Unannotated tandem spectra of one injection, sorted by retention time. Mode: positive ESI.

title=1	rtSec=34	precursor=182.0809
MZ | Abund %
97.9678 | 9
113.9620 | 7
119.0493 | 14
123.0434 | 23
124.0471 | 4
136.0766 | 100
137.0643 | 10
137.0880 | 8
141.9597 | 19
154.9922 | 5
159.9672 | 17
165.0536 | 76
178.9949 | 6
182.0826 | 66
//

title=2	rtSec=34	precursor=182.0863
MZ | Abund %
83.0427 | 4
93.0734 | 4
97.9682 | 16
119.0488 | 15
123.0453 | 29
131.9602 | 5
136.0512 | 5
136.0759 | 76
137.0770 | 6
141.9606 | 17
147.0444 | 24
155.9743 | 5
159.9643 | 9
165.0553 | 100
//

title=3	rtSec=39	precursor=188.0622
MZ | Abund %
115.9755 | 31
118.9432 | 46
119.9714 | 41
134.9391 | 33
141.0002 | 33
141.9585 | 35
145.0088 | 54
146.9546 | 34
163.9387 | 73
165.1096 | 38
168.9775 | 35
177.0189 | 33
181.9547 | 100
188.0602 | 61
//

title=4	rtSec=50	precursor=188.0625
MZ | Abund %
83.0396 | 32
84.9583 | 25
116.0036 | 86
118.9440 | 47
129.0697 | 68
134.9452 | 35
141.9570 | 32
145.9317 | 53
145.9931 | 42
157.0345 | 47
159.9696 | 35
163.9396 | 100
182.1350 | 29
188.0601 | 27
//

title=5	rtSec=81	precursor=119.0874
MZ | Abund %
96.9727 | 80
115.0046 | 100
//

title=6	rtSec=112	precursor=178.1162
MZ | Abund %
91.0553 | 87
103.0429 | 24
119.0486 | 100
120.0506 | 27
131.9762 | 16
146.9620 | 16
//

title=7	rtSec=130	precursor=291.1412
MZ | Abund %
87.0424 | 6
148.9919 | 6
160.0788 | 6
168.1000 | 6
195.0901 | 7
222.0043 | 5
227.2076 | 6
229.0847 | 8
235.1429 | 8
246.8596 | 7
258.0287 | 5
289.0860 | 6
289.1345 | 5
291.1417 | 100
//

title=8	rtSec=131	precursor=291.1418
MZ | Abund %
121.0277 | 8
141.0944 | 8
147.0416 | 10
174.8182 | 7
181.0248 | 7
188.0548 | 7
213.0901 | 9
227.1572 | 7
230.1014 | 9
231.0168 | 11
259.0256 | 9
289.0916 | 18
289.1550 | 7
291.1412 | 100
//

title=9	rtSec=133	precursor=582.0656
MZ | Abund %
157.9933 | 12
176.0008 | 40
182.0480 | 27
212.0214 | 13
237.9931 | 14
256.0125 | 18
297.1088 | 13
357.0388 | 21
375.0530 | 32
401.0235 | 19
410.2303 | 12
419.0391 | 100
420.0436 | 21
439.0547 | 13
//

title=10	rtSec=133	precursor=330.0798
MZ | Abund %
192.0683 | 6
193.0727 | 4
196.0407 | 7
209.0704 | 7
221.0715 | 5
237.0650 | 3
249.0664 | 22
265.0606 | 23
266.0644 | 5
293.0556 | 100
294.0580 | 17
311.0664 | 85
312.0697 | 19
330.0798 | 15
//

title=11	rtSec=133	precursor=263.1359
MZ | Abund %
261.1305 | 100
263.1364 | 28
//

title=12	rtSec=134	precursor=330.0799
MZ | Abund %
192.0684 | 6
193.0762 | 3
196.0399 | 5
209.0703 | 5
224.0344 | 3
237.0661 | 4
249.0662 | 13
265.0613 | 20
266.0645 | 4
293.0558 | 74
294.0583 | 15
311.0660 | 100
312.0699 | 16
330.0798 | 18
//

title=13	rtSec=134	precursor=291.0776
MZ | Abund %
133.0159 | 9
152.1265 | 6
159.0853 | 5
177.0414 | 5
189.0494 | 5
189.1261 | 5
192.0074 | 9
207.0556 | 7
221.0752 | 10
231.0757 | 8
249.0431 | 6
275.1093 | 7
289.0453 | 8
289.0894 | 100
//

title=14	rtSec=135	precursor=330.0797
MZ | Abund %
192.0679 | 6
193.0764 | 5
196.0392 | 4
209.0722 | 4
224.0343 | 4
237.0666 | 4
249.0658 | 20
265.0607 | 23
266.0639 | 3
293.0559 | 85
294.0594 | 16
311.0660 | 100
312.0689 | 18
330.0797 | 21
//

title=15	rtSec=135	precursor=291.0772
MZ | Abund %
116.0712 | 13
133.0179 | 9
133.9759 | 9
193.0750 | 8
204.0622 | 8
231.0782 | 9
232.0879 | 12
247.0836 | 11
247.1039 | 8
248.2560 | 14
265.0599 | 8
289.0885 | 100
289.1284 | 13
291.0812 | 54
//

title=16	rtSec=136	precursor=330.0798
MZ | Abund %
192.0681 | 6
193.0758 | 3
196.0408 | 3
209.0708 | 5
224.0354 | 4
237.0659 | 5
249.0655 | 18
265.0591 | 18
293.0556 | 78
294.0587 | 15
311.0659 | 100
312.0690 | 20
313.0710 | 3
330.0793 | 23
//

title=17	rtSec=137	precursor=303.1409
MZ | Abund %
99.0734 | 8
114.0679 | 7
127.0953 | 7
155.9731 | 7
175.0126 | 7
208.0803 | 6
222.0038 | 7
226.0609 | 7
245.0304 | 7
263.0625 | 8
284.2036 | 7
300.0950 | 9
301.2833 | 6
303.1396 | 100
//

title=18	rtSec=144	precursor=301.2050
MZ | Abund %
89.0598 | 26
133.0856 | 30
134.0896 | 3
177.1123 | 13
195.1221 | 2
239.1494 | 3
283.1748 | 100
284.1790 | 12
285.1805 | 3
//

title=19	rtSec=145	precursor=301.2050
MZ | Abund %
89.0600 | 30
133.0857 | 29
134.0888 | 2
177.1116 | 13
195.1232 | 3
239.1486 | 2
283.1751 | 100
284.1794 | 16
285.1781 | 2
//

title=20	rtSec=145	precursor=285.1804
MZ | Abund %
89.0599 | 100
90.0629 | 16
107.0707 | 4
133.0856 | 50
134.0892 | 19
135.0969 | 8
151.1001 | 6
177.1137 | 24
178.1172 | 11
195.1254 | 6
239.1487 | 7
240.1530 | 12
283.1741 | 54
285.1824 | 21
//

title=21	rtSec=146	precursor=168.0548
MZ | Abund %
84.9661 | 5
85.0382 | 3
117.0409 | 8
120.0258 | 4
125.9841 | 3
126.0429 | 7
127.0171 | 5
135.0479 | 6
139.0535 | 9
144.0025 | 4
144.9596 | 3
148.0558 | 7
155.0483 | 4
168.0541 | 100
//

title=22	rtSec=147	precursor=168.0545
MZ | Abund %
84.9587 | 6
89.0642 | 5
120.0265 | 7
126.0448 | 13
135.0531 | 6
137.0145 | 4
138.0529 | 6
139.0526 | 29
139.0781 | 10
146.0451 | 5
148.0582 | 15
155.0458 | 6
163.0283 | 5
168.0539 | 100
//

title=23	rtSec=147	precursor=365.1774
MZ | Abund %
97.0633 | 3
105.0698 | 5
218.0238 | 4
252.0483 | 4
277.0832 | 3
301.1297 | 3
321.1197 | 9
347.1680 | 50
348.1660 | 8
349.1425 | 4
363.0656 | 4
363.0938 | 4
363.1609 | 11
365.1765 | 100
//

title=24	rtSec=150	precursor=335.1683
MZ | Abund %
97.1297 | 8
164.0707 | 10
214.0873 | 7
228.2067 | 6
254.0893 | 8
273.1136 | 7
299.0991 | 20
300.0906 | 12
303.1425 | 33
317.1183 | 18
318.0987 | 10
319.1004 | 9
333.1172 | 11
335.1690 | 100
//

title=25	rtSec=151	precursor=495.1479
MZ | Abund %
103.0744 | 7
133.0988 | 4
166.9924 | 6
195.0718 | 6
254.9817 | 6
268.1389 | 6
349.2107 | 5
354.0926 | 5
367.0227 | 6
375.1970 | 8
428.4998 | 5
476.0914 | 6
479.2288 | 6
495.1476 | 100
//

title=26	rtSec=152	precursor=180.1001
MZ | Abund %
84.0791 | 8
101.0620 | 9
116.9305 | 8
160.0809 | 12
176.9769 | 5
180.0993 | 100
//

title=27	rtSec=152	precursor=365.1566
MZ | Abund %
86.9910 | 2
172.0827 | 2
181.0984 | 2
182.0795 | 3
183.0842 | 2
251.0984 | 2
269.1461 | 1
275.1068 | 1
283.1529 | 1
297.0629 | 2
302.1884 | 2
340.1267 | 2
363.1613 | 50
365.1569 | 100
//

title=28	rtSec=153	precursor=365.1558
MZ | Abund %
305.1564 | 9
363.1628 | 100
365.1580 | 29
//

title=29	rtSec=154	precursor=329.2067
MZ | Abund %
87.0442 | 4
89.0596 | 100
90.0636 | 7
131.0698 | 3
133.0858 | 97
134.0890 | 9
177.1117 | 41
178.1141 | 4
195.1248 | 4
221.1389 | 9
239.1480 | 9
283.1758 | 10
327.2010 | 97
329.2081 | 5
//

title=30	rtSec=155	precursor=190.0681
MZ | Abund %
116.9621 | 4
117.0381 | 4
126.0454 | 12
137.9659 | 4
138.0451 | 5
138.0666 | 5
139.0521 | 20
146.0371 | 5
148.0274 | 4
148.0581 | 9
160.9903 | 5
161.0645 | 28
168.0528 | 13
190.0683 | 100
//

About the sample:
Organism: Homo sapiens
MS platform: maXis impact HD
Sample: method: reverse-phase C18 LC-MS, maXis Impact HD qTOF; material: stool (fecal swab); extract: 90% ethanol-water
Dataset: American Gut Phase 1 - Metabolomics
